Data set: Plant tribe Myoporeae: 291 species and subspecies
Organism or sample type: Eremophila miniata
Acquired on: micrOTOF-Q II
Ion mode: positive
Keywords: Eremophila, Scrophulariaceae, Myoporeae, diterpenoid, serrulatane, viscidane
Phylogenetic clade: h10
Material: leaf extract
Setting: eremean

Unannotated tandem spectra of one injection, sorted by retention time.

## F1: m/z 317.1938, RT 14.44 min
[91.0561,0.04]
[93.0718,0.04]
[95.0858,0.04]
[105.0695,0.12]
[119.0857,1.00]
[120.0866,0.09]
[121.1015,0.05]
[131.0813,0.04]
[135.0804,0.27]
[143.0917,0.03]
[145.1000,0.12]
[157.1015,0.11]
[159.1168,0.19]
[169.0982,0.06]
[183.1189,0.04]
[185.1310,0.05]
[195.1190,0.14]
[213.1249,0.04]

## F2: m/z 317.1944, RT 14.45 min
[81.0698,0.03]
[91.0538,0.05]
[95.0849,0.04]
[105.0694,0.12]
[117.0697,0.04]
[119.0855,1.00]
[120.0887,0.11]
[121.1034,0.04]
[135.0804,0.16]
[143.0862,0.05]
[145.1003,0.11]
[157.1007,0.10]
[159.1162,0.17]
[160.1172,0.05]
[169.1006,0.07]
[171.1146,0.04]
[185.1302,0.04]
[195.1168,0.17]

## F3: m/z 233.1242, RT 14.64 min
[69.0302,0.06]
[81.0656,0.11]
[83.0515,0.07]
[94.0726,0.05]
[95.0128,1.00]
[96.0143,0.10]
[105.0680,0.05]
[109.0665,0.08]
[119.0828,0.11]
[121.1062,0.06]
[128.0544,0.07]
[215.1749,0.05]

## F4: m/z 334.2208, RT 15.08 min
[93.0690,0.15]
[95.0846,0.15]
[119.0866,0.22]
[121.1008,0.24]
[135.0830,0.21]
[145.0982,0.17]
[151.0731,0.31]
[159.1183,0.23]
[161.1339,1.00]
[162.1362,0.14]
[169.0968,0.16]
[185.1283,0.18]
[189.1273,0.39]
[197.1276,0.21]
[199.1481,0.17]
[253.1988,0.19]
[281.1904,0.15]
[299.2066,0.19]

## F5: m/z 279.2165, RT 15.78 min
[67.0531,0.72]
[68.0550,0.11]
[79.0536,0.14]
[81.0694,1.00]
[83.0866,0.12]
[85.0625,0.06]
[91.0492,0.07]
[93.0697,0.12]
[95.0856,0.58]
[107.0859,0.09]
[109.1037,0.15]
[123.1156,0.07]
[137.1327,0.07]
[151.1550,0.07]
[163.1371,0.06]
[165.0970,0.06]
[173.1365,0.07]
[263.1197,0.08]

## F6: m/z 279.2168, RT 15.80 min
[67.0540,0.62]
[68.0569,0.07]
[69.0692,0.08]
[79.0546,0.07]
[81.0696,1.00]
[82.0716,0.14]
[83.0860,0.19]
[85.0677,0.06]
[93.0720,0.23]
[95.0850,0.89]
[96.0830,0.06]
[105.0669,0.06]
[107.0863,0.10]
[109.1022,0.27]
[123.1154,0.08]
[131.0863,0.06]
[149.1293,0.06]

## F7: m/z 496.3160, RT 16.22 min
[86.0979,0.05]
[104.1078,0.74]
[105.1077,0.05]
[135.0850,0.04]
[163.1586,0.05]
[184.0736,1.00]
[185.0770,0.05]
[313.2716,0.06]
[478.2920,0.06]
[478.3330,0.11]

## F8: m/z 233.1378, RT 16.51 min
[79.0542,0.06]
[81.0699,0.13]
[91.0559,0.05]
[93.0733,0.06]
[95.0123,1.00]
[96.0166,0.05]
[105.0691,0.10]
[109.0647,0.10]
[115.0497,0.03]
[121.0618,0.03]
[128.0522,0.03]
[131.0650,0.03]
[145.1041,0.04]
[147.0703,0.06]
[155.0829,0.06]
[163.1057,0.04]
[173.0899,0.05]
[177.0878,0.26]

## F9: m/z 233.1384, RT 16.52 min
[81.0333,0.04]
[81.0698,0.08]
[91.0527,0.06]
[93.0712,0.06]
[95.0127,1.00]
[96.0156,0.03]
[97.0285,0.03]
[105.0679,0.08]
[107.0463,0.03]
[107.0875,0.06]
[109.0663,0.19]
[129.0683,0.04]
[145.1039,0.08]
[149.0969,0.04]
[155.0865,0.03]
[157.1036,0.03]
[173.0946,0.03]
[177.0912,0.21]

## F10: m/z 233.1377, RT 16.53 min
[79.0552,0.05]
[81.0325,0.04]
[81.0711,0.09]
[91.0543,0.05]
[93.0683,0.04]
[95.0124,1.00]
[95.0831,0.03]
[96.0170,0.04]
[97.0279,0.03]
[105.0697,0.04]
[107.0860,0.03]
[109.0660,0.18]
[115.0537,0.03]
[131.0878,0.04]
[145.1014,0.04]
[159.1072,0.03]
[161.0938,0.03]
[177.0915,0.19]

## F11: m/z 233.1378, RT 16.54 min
[79.0538,0.04]
[81.0692,0.11]
[91.0552,0.04]
[95.0128,1.00]
[96.0160,0.05]
[97.0279,0.04]
[105.0699,0.04]
[107.0839,0.04]
[109.0656,0.15]
[119.0856,0.04]
[129.0695,0.04]
[131.0851,0.05]
[133.0642,0.02]
[145.1007,0.09]
[155.0857,0.02]
[157.0996,0.03]
[173.0972,0.02]
[177.0905,0.19]

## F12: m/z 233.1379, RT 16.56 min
[79.0533,0.05]
[81.0318,0.04]
[81.0693,0.12]
[91.0546,0.05]
[93.0697,0.05]
[95.0128,1.00]
[95.0470,0.05]
[96.0161,0.06]
[97.0267,0.04]
[105.0699,0.05]
[107.0836,0.03]
[109.0646,0.21]
[119.0850,0.03]
[131.0851,0.06]
[145.1012,0.08]
[157.1006,0.05]
[177.0899,0.24]
[178.0936,0.03]

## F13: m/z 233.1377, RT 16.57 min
[79.0542,0.04]
[81.0334,0.04]
[81.0700,0.12]
[91.0545,0.04]
[93.0712,0.04]
[95.0129,1.00]
[96.0161,0.06]
[97.0285,0.04]
[105.0699,0.04]
[107.0842,0.05]
[109.0650,0.20]
[131.0847,0.04]
[145.1013,0.07]
[147.1148,0.03]
[155.0833,0.03]
[157.1005,0.04]
[173.0967,0.03]
[177.0914,0.25]

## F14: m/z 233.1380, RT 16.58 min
[81.0330,0.04]
[81.0692,0.13]
[91.0533,0.04]
[93.0701,0.05]
[95.0133,1.00]
[96.0160,0.05]
[97.0268,0.04]
[105.0693,0.05]
[107.0840,0.05]
[109.0648,0.22]
[117.0695,0.03]
[131.0868,0.06]
[145.1015,0.08]
[149.0950,0.04]
[155.0841,0.03]
[157.0992,0.04]
[161.0978,0.03]
[177.0902,0.25]

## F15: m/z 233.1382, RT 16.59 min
[79.0555,0.04]
[81.0330,0.03]
[81.0691,0.12]
[91.0536,0.05]
[93.0706,0.04]
[95.0130,1.00]
[96.0166,0.05]
[105.0694,0.06]
[107.0851,0.04]
[109.0648,0.19]
[117.0690,0.03]
[119.0859,0.03]
[131.0859,0.09]
[145.1017,0.08]
[157.1009,0.03]
[173.0964,0.03]
[177.0912,0.25]
[178.0931,0.03]

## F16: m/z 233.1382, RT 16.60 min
[79.0538,0.03]
[81.0341,0.03]
[81.0695,0.11]
[91.0554,0.04]
[93.0710,0.03]
[95.0127,1.00]
[96.0158,0.05]
[97.0280,0.03]
[105.0686,0.04]
[107.0860,0.04]
[109.0645,0.20]
[115.0541,0.03]
[131.0863,0.04]
[145.1010,0.07]
[157.0996,0.04]
[173.0950,0.03]
[177.0914,0.24]
[178.0934,0.03]

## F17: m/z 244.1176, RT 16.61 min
[79.0545,0.07]
[81.0719,0.06]
[91.0548,0.06]
[94.0701,0.05]
[107.0851,0.08]
[108.0807,0.13]
[121.1047,0.09]
[131.0861,0.15]
[132.0898,0.06]
[133.0878,0.09]
[146.0988,0.07]
[148.1126,1.00]
[149.1181,0.07]
[149.1452,0.06]
[166.1214,0.32]

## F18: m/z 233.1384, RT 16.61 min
[79.0540,0.04]
[81.0696,0.14]
[91.0542,0.05]
[95.0129,1.00]
[95.0476,0.05]
[95.0853,0.03]
[96.0158,0.06]
[105.0710,0.03]
[107.0475,0.03]
[107.0860,0.04]
[109.0648,0.19]
[130.0756,0.03]
[131.0855,0.07]
[145.1038,0.06]
[155.0874,0.03]
[157.1031,0.05]
[173.0977,0.03]
[177.0911,0.24]

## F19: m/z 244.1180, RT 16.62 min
[91.0531,0.09]
[93.0693,0.07]
[105.0704,0.06]
[106.0663,0.07]
[107.0849,0.04]
[108.0800,0.16]
[118.0602,0.04]
[119.0911,0.04]
[120.0799,0.06]
[121.1041,0.08]
[131.0890,0.08]
[132.0766,0.08]
[133.0893,0.23]
[146.0954,0.09]
[148.1116,1.00]
[149.1138,0.12]
[166.1195,0.17]
[201.0760,0.09]

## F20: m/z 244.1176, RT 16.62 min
[79.0554,0.05]
[81.0765,0.03]
[91.0526,0.07]
[93.0648,0.06]
[106.0634,0.08]
[107.0856,0.08]
[108.0824,0.13]
[117.0592,0.04]
[120.0796,0.07]
[121.1020,0.10]
[131.0855,0.21]
[133.0868,0.11]
[146.0941,0.09]
[148.1116,1.00]
[149.1182,0.18]
[166.1226,0.18]
[167.1248,0.05]
[174.1026,0.05]

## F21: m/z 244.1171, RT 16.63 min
[81.0731,0.09]
[91.0485,0.05]
[91.0714,0.03]
[93.0750,0.03]
[105.0674,0.07]
[106.0642,0.05]
[107.0813,0.16]
[108.0817,0.15]
[120.0840,0.08]
[121.0994,0.12]
[131.0842,0.19]
[133.0872,0.17]
[146.0941,0.06]
[148.1119,1.00]
[149.1132,0.08]
[166.1211,0.34]
[194.1179,0.03]
[201.0910,0.04]

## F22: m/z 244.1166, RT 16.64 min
[81.0667,0.11]
[81.0871,0.03]
[91.0544,0.06]
[105.0589,0.05]
[106.0623,0.03]
[107.0824,0.07]
[108.0788,0.11]
[120.0807,0.08]
[121.1005,0.14]
[131.0836,0.13]
[132.0904,0.03]
[133.0880,0.15]
[146.0980,0.06]
[148.1112,1.00]
[149.1157,0.07]
[166.1251,0.19]
[167.1247,0.03]
[201.0788,0.03]

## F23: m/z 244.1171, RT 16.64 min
[68.0490,0.03]
[91.0566,0.06]
[105.0655,0.04]
[106.0690,0.07]
[107.0856,0.08]
[108.0805,0.17]
[120.0853,0.04]
[121.1008,0.12]
[131.0876,0.10]
[132.0792,0.04]
[133.0890,0.09]
[134.0974,0.03]
[146.0966,0.07]
[148.1130,1.00]
[149.1146,0.09]
[166.1213,0.24]
[169.1111,0.03]
[201.0736,0.04]

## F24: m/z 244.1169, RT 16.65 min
[79.0562,0.04]
[81.0720,0.05]
[91.0526,0.03]
[105.0691,0.09]
[106.0679,0.12]
[107.0877,0.06]
[108.0820,0.13]
[120.0834,0.07]
[121.1013,0.11]
[129.0837,0.03]
[131.0854,0.08]
[132.0910,0.04]
[133.0880,0.17]
[146.0962,0.04]
[148.1118,1.00]
[149.1151,0.12]
[159.0885,0.04]
[166.1238,0.43]

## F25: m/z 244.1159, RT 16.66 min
[81.0678,0.05]
[91.0514,0.05]
[93.0648,0.04]
[106.0617,0.05]
[107.0814,0.08]
[108.0799,0.15]
[120.0773,0.12]
[121.1024,0.18]
[131.0835,0.18]
[133.0930,0.13]
[146.0934,0.05]
[147.1056,0.05]
[148.1122,1.00]
[149.1166,0.15]
[166.1219,0.30]
[167.1252,0.06]
[201.0796,0.04]
[216.1416,0.04]

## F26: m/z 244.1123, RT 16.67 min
[79.0521,0.08]
[81.0680,0.06]
[105.0717,0.04]
[107.0835,0.06]
[108.0842,0.10]
[120.0830,0.06]
[121.0981,0.09]
[131.0851,0.06]
[133.0913,0.16]
[134.0906,0.05]
[146.0984,0.07]
[148.1109,1.00]
[149.1175,0.12]
[166.1226,0.22]
[167.1263,0.04]
[176.1054,0.04]
[216.1427,0.04]
[225.1546,0.04]

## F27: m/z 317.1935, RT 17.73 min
[79.0554,0.12]
[81.0690,0.55]
[91.0545,0.16]
[93.0711,0.24]
[95.0859,0.13]
[105.0720,0.11]
[106.0729,0.12]
[107.0493,0.16]
[107.0858,0.18]
[119.0863,0.48]
[121.1014,1.00]
[122.1060,0.20]
[123.1177,0.32]
[135.0842,0.12]
[147.1160,0.17]
[159.1140,0.18]
[165.1290,0.10]
[183.1132,0.17]

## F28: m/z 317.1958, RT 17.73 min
[79.0521,0.19]
[81.0692,0.38]
[91.0530,0.14]
[93.0701,0.26]
[95.0452,0.12]
[95.0864,0.14]
[105.0712,0.17]
[107.0478,0.17]
[107.0875,0.12]
[119.0879,0.25]
[121.1004,1.00]
[123.1159,0.34]
[135.0800,0.17]
[145.0960,0.09]
[147.1164,0.13]
[157.1021,0.10]
[159.1158,0.14]
[175.1049,0.09]

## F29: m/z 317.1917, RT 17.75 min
[81.0690,0.25]
[91.0559,0.12]
[93.0690,0.22]
[95.0842,0.23]
[105.0690,0.32]
[107.0491,0.16]
[107.0842,0.15]
[119.0855,0.24]
[121.1008,1.00]
[122.1043,0.11]
[123.1172,0.40]
[137.1043,0.08]
[145.1001,0.15]
[157.0985,0.16]
[159.1159,0.10]
[161.0569,0.09]
[161.1344,0.15]
[189.1217,0.10]

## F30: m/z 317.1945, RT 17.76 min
[69.0686,0.12]
[79.0550,0.18]
[81.0698,0.54]
[91.0522,0.11]
[93.0688,0.30]
[95.0862,0.14]
[105.0687,0.30]
[107.0484,0.37]
[107.0845,0.25]
[119.0850,0.20]
[121.1013,1.00]
[122.1012,0.20]
[123.1155,0.40]
[135.0835,0.11]
[159.1183,0.23]
[161.1278,0.13]
[163.0730,0.11]
[175.1183,0.11]

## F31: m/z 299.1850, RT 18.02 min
[81.0699,0.07]
[91.0546,0.12]
[93.0678,0.10]
[95.0829,0.07]
[105.0693,0.26]
[107.0837,0.20]
[119.0863,1.00]
[120.0921,0.10]
[142.0746,0.10]
[143.0848,0.20]
[145.1020,0.21]
[155.0848,0.12]
[157.1015,0.73]
[158.1058,0.11]
[159.1177,0.29]
[169.0996,0.21]
[183.1144,0.14]
[197.1387,0.09]

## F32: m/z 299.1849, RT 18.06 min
[79.0545,0.09]
[91.0544,0.10]
[95.0848,0.10]
[105.0700,0.26]
[107.0852,0.10]
[119.0855,1.00]
[120.0878,0.11]
[131.0867,0.09]
[133.1014,0.08]
[142.0778,0.13]
[143.0854,0.13]
[145.1013,0.25]
[157.1006,0.70]
[158.1023,0.11]
[159.1164,0.39]
[169.1035,0.16]
[183.1181,0.10]
[197.1344,0.20]

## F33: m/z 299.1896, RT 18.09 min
[91.0550,0.09]
[105.0709,0.29]
[107.0872,0.12]
[119.0862,1.00]
[120.0864,0.18]
[131.0846,0.10]
[142.0775,0.09]
[143.0864,0.18]
[145.1013,0.31]
[155.0851,0.18]
[157.1032,0.70]
[158.1039,0.16]
[159.1169,0.33]
[169.1024,0.17]
[183.1165,0.16]
[197.1325,0.14]
[207.1180,0.13]
[225.1277,0.11]

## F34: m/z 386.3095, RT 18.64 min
[62.0607,0.74]
[63.0630,0.06]
[78.9851,0.06]
[83.0842,0.07]
[93.0685,0.07]
[95.0907,0.06]
[121.1012,0.09]
[135.1155,0.10]
[166.1641,0.05]
[247.2534,0.08]
[248.2426,0.06]
[308.2931,0.07]
[309.2946,0.10]
[326.3046,1.00]
[327.3072,0.27]

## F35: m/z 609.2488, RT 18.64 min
[283.1574,0.69]
[368.1840,1.00]
[591.2549,0.92]

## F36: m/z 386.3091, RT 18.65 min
[62.0603,0.76]
[81.0699,0.06]
[83.0860,0.11]
[95.0833,0.06]
[97.0625,0.04]
[97.0999,0.06]
[109.1045,0.06]
[121.1019,0.10]
[135.1169,0.07]
[149.1317,0.05]
[150.1379,0.06]
[247.2443,0.08]
[265.2564,0.07]
[308.2912,0.11]
[309.2838,0.09]
[326.3051,1.00]
[327.3080,0.31]
[328.3109,0.05]

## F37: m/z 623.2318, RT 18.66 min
[123.1424,0.11]
[535.3679,0.14]
[545.2156,0.27]
[605.2318,1.00]
[606.2429,0.48]
[606.3916,0.17]

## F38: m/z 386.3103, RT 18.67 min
[62.0598,0.77]
[81.0708,0.04]
[93.0703,0.05]
[95.0860,0.06]
[97.1027,0.06]
[107.0865,0.04]
[111.1169,0.05]
[121.1058,0.07]
[123.1242,0.04]
[135.1141,0.14]
[149.1314,0.06]
[247.2376,0.08]
[265.2470,0.05]
[308.3026,0.05]
[309.2809,0.10]
[310.2872,0.06]
[326.3057,1.00]
[327.3114,0.25]

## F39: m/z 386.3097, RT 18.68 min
[62.0605,0.61]
[69.0700,0.07]
[81.0670,0.05]
[83.0863,0.09]
[88.0391,0.04]
[93.0659,0.04]
[95.0856,0.06]
[97.0623,0.03]
[97.1019,0.08]
[107.0883,0.03]
[121.1022,0.09]
[135.1150,0.08]
[247.2369,0.06]
[265.2628,0.04]
[308.2953,0.07]
[309.2827,0.08]
[326.3049,1.00]
[327.3022,0.23]

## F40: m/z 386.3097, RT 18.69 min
[62.0608,0.47]
[67.0539,0.04]
[81.0700,0.06]
[83.0863,0.07]
[95.0863,0.05]
[97.0634,0.05]
[97.1020,0.04]
[107.0863,0.04]
[121.1058,0.05]
[123.1210,0.04]
[135.1155,0.08]
[247.2400,0.05]
[248.2474,0.04]
[308.2955,0.08]
[309.2837,0.12]
[326.3038,1.00]
[327.3050,0.23]
[327.3814,0.05]

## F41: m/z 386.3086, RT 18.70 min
[62.0600,0.54]
[67.0549,0.04]
[69.0691,0.03]
[81.0703,0.03]
[83.0839,0.07]
[95.0879,0.05]
[109.0995,0.04]
[111.1179,0.05]
[121.1007,0.07]
[123.1182,0.02]
[135.1149,0.07]
[149.1314,0.03]
[247.2405,0.06]
[308.2913,0.07]
[309.2855,0.10]
[326.3048,1.00]
[327.3058,0.24]
[328.3132,0.03]

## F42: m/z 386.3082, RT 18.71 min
[62.0592,0.61]
[67.0531,0.04]
[69.0679,0.06]
[81.0707,0.04]
[83.0841,0.12]
[95.0880,0.04]
[97.0702,0.04]
[97.1018,0.04]
[111.1155,0.05]
[121.0996,0.08]
[136.1238,0.04]
[247.2441,0.08]
[308.2959,0.09]
[309.2868,0.07]
[310.2859,0.05]
[326.3036,1.00]
[327.3091,0.25]
[328.3090,0.05]

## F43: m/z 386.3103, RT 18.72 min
[62.0602,0.64]
[71.0816,0.05]
[83.0803,0.04]
[95.0842,0.07]
[97.1015,0.06]
[107.0916,0.04]
[109.1009,0.04]
[121.1049,0.05]
[135.1176,0.09]
[139.1479,0.04]
[163.1055,0.04]
[163.1501,0.04]
[265.2524,0.04]
[308.2955,0.11]
[309.2780,0.10]
[310.2906,0.04]
[326.3048,1.00]
[327.3013,0.25]

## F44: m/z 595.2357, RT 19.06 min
[135.1129,1.00]
[161.1342,0.81]
[251.1562,0.95]
[460.3757,0.81]

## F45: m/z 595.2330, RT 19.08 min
[297.1711,0.92]
[343.2518,0.95]
[535.2281,1.00]

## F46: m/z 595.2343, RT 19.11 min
[151.1546,1.00]
[205.1108,0.67]
[290.1118,0.79]
[290.2338,0.69]
[335.1977,0.65]
[335.2497,0.69]
[336.1500,0.96]
[336.2177,0.69]
[345.1528,0.65]

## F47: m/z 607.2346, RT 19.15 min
[109.0958,0.51]
[219.1752,0.51]
[237.1853,0.55]
[547.2424,1.00]
[548.2695,0.85]
[575.4814,0.50]
[579.2735,0.86]
[605.4773,0.50]

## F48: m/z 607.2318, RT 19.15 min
[225.2032,0.35]
[257.2368,0.43]
[513.9965,0.42]
[547.2437,0.60]
[548.2983,0.37]
[579.2490,0.47]
[579.2916,1.00]
[580.2527,0.41]

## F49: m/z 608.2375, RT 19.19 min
[142.0892,1.00]
[161.1576,0.76]
[191.1827,0.77]
[255.2321,0.85]
[547.2473,0.75]
[579.2648,0.73]
[580.2576,0.71]

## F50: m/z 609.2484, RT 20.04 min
[282.2597,0.84]
[296.2384,0.75]
[298.2061,0.88]
[419.3483,0.71]
[591.2658,1.00]

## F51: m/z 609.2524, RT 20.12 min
[120.0819,0.19]
[126.1089,0.17]
[199.1646,0.21]
[249.1351,0.22]
[323.2696,0.18]
[476.2713,0.22]
[477.9561,0.17]
[521.2510,0.19]
[531.2297,0.19]
[550.2765,0.33]
[559.2738,0.18]
[591.2614,1.00]
[591.4391,0.19]
[592.2636,0.68]

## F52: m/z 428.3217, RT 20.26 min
[62.0605,0.06]
[87.0451,0.11]
[104.0699,0.25]
[219.0956,0.05]
[308.2977,1.00]
[309.2939,0.22]
[326.3023,0.16]
[368.3063,0.22]
[369.3198,0.05]

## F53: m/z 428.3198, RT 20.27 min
[87.0483,0.06]
[104.0690,0.18]
[235.1802,0.04]
[247.2784,0.05]
[308.2985,1.00]
[309.3010,0.22]
[310.2984,0.04]
[326.3008,0.21]
[327.3138,0.10]
[332.8329,0.04]
[368.3138,0.13]
[369.3152,0.05]

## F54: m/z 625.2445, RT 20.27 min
[329.2208,0.30]
[538.2534,1.00]
[539.2497,0.23]
[581.2910,0.24]
[607.2337,0.25]
[608.2477,0.23]
[609.5134,0.23]

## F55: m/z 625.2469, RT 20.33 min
[208.1465,0.21]
[521.2342,0.27]
[521.2867,0.27]
[537.2774,0.20]
[538.2629,1.00]
[539.2554,0.37]
[565.2438,0.60]
[566.2415,0.54]
[566.3559,0.21]
[567.2341,0.21]
[567.2942,0.22]
[581.2471,0.37]
[581.2896,0.39]
[594.3325,0.16]
[607.2503,0.69]
[608.2526,0.22]

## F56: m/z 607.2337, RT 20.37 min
[177.1608,0.45]
[213.1367,0.48]
[275.2196,0.49]
[437.3790,0.46]
[547.2255,1.00]

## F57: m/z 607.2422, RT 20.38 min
[115.0676,0.51]
[231.1558,0.50]
[547.2180,1.00]
[548.2919,0.62]

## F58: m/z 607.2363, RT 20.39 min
[95.0887,0.74]
[385.1906,0.71]
[547.2726,1.00]

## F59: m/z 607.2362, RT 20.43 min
[180.1436,0.60]
[547.2141,1.00]

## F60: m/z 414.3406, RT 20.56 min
[62.0594,0.42]
[83.0847,0.06]
[97.0654,0.06]
[97.0978,0.06]
[125.1428,0.06]
[135.1142,0.05]
[137.1314,0.05]
[145.1053,0.05]
[275.2802,0.05]
[337.3337,0.10]
[354.3362,1.00]
[355.3396,0.37]
[356.3410,0.12]

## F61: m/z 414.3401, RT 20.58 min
[62.0613,0.32]
[83.0843,0.04]
[105.0732,0.04]
[107.0853,0.03]
[109.1066,0.04]
[111.1201,0.06]
[139.1680,0.03]
[158.1194,0.03]
[165.1242,0.04]
[275.2725,0.03]
[293.2821,0.03]
[337.3145,0.09]
[354.3384,1.00]
[355.3374,0.23]
[356.3352,0.07]

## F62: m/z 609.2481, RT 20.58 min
[159.1204,0.22]
[275.2408,0.20]
[477.2174,0.23]
[531.2230,0.43]
[560.2751,0.23]
[591.2628,1.00]
[592.2520,0.35]
[592.3920,0.20]
[593.2825,0.20]

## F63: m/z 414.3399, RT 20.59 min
[62.0601,0.51]
[85.0641,0.04]
[95.1096,0.05]
[97.0997,0.07]
[99.0578,0.04]
[121.1021,0.06]
[149.1331,0.06]
[203.0582,0.04]
[214.0403,0.04]
[257.1493,0.04]
[275.2726,0.06]
[336.3216,0.07]
[337.3195,0.11]
[354.3396,1.00]
[355.3327,0.30]

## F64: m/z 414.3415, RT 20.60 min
[62.0603,0.45]
[71.0825,0.05]
[78.9838,0.05]
[99.0816,0.06]
[105.0744,0.06]
[107.0844,0.04]
[111.1157,0.04]
[123.0105,0.05]
[147.1172,0.05]
[165.1241,0.08]
[275.2767,0.07]
[276.2829,0.08]
[293.3279,0.05]
[336.3479,0.06]
[337.3116,0.08]
[354.3378,1.00]
[355.3425,0.25]

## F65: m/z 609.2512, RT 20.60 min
[119.1051,0.07]
[515.2264,0.08]
[531.2304,0.21]
[531.4891,0.07]
[532.2407,0.09]
[535.2316,0.07]
[550.2540,0.09]
[559.3072,0.12]
[560.2389,0.09]
[591.2641,1.00]
[592.2618,0.44]
[593.2676,0.07]

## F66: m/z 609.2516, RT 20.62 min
[521.2503,0.05]
[531.2413,0.06]
[531.3182,0.04]
[532.2440,0.05]
[550.2559,0.04]
[559.2299,0.20]
[560.2348,0.05]
[563.2323,0.04]
[577.2413,0.07]
[591.2660,1.00]
[591.4323,0.06]
[592.2719,0.43]
[593.2535,0.05]
[594.2753,0.05]

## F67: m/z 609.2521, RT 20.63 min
[531.2336,0.12]
[531.2923,0.09]
[532.2906,0.07]
[549.2551,0.08]
[550.2559,0.07]
[559.2465,0.15]
[560.2224,0.07]
[577.2387,0.06]
[591.2640,1.00]
[592.2619,0.33]
[593.2576,0.08]

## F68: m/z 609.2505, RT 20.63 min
[531.2452,0.12]
[532.2366,0.10]
[550.2609,0.09]
[559.2238,0.12]
[560.2471,0.06]
[591.2596,1.00]
[592.2591,0.38]
[593.2631,0.09]

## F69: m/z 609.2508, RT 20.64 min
[531.2407,0.15]
[531.3137,0.05]
[559.2255,0.14]
[559.2848,0.05]
[560.2358,0.05]
[577.3087,0.05]
[591.2627,1.00]
[592.2750,0.28]
[593.2701,0.07]

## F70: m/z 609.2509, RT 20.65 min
[531.2402,0.15]
[532.2306,0.06]
[550.2609,0.06]
[559.2339,0.12]
[559.3062,0.05]
[591.2585,1.00]
[592.2584,0.41]
[593.2557,0.08]

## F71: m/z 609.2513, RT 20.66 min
[531.2311,0.11]
[549.2464,0.06]
[550.2529,0.06]
[559.2393,0.08]
[591.2590,1.00]
[592.2592,0.42]
[593.2545,0.06]

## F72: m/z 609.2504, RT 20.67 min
[531.2341,0.12]
[549.2542,0.05]
[550.2543,0.05]
[559.2275,0.14]
[591.2601,1.00]
[592.2644,0.35]
[593.2640,0.08]

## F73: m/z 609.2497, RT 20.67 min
[531.2379,0.12]
[532.2415,0.06]
[559.2369,0.09]
[559.3107,0.07]
[591.2607,1.00]
[592.2611,0.39]
[593.2708,0.06]

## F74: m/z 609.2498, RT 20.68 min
[531.2375,0.08]
[531.3051,0.05]
[549.2462,0.05]
[559.2295,0.07]
[577.2518,0.05]
[591.2601,1.00]
[591.4114,0.04]
[592.2636,0.25]
[593.2632,0.06]
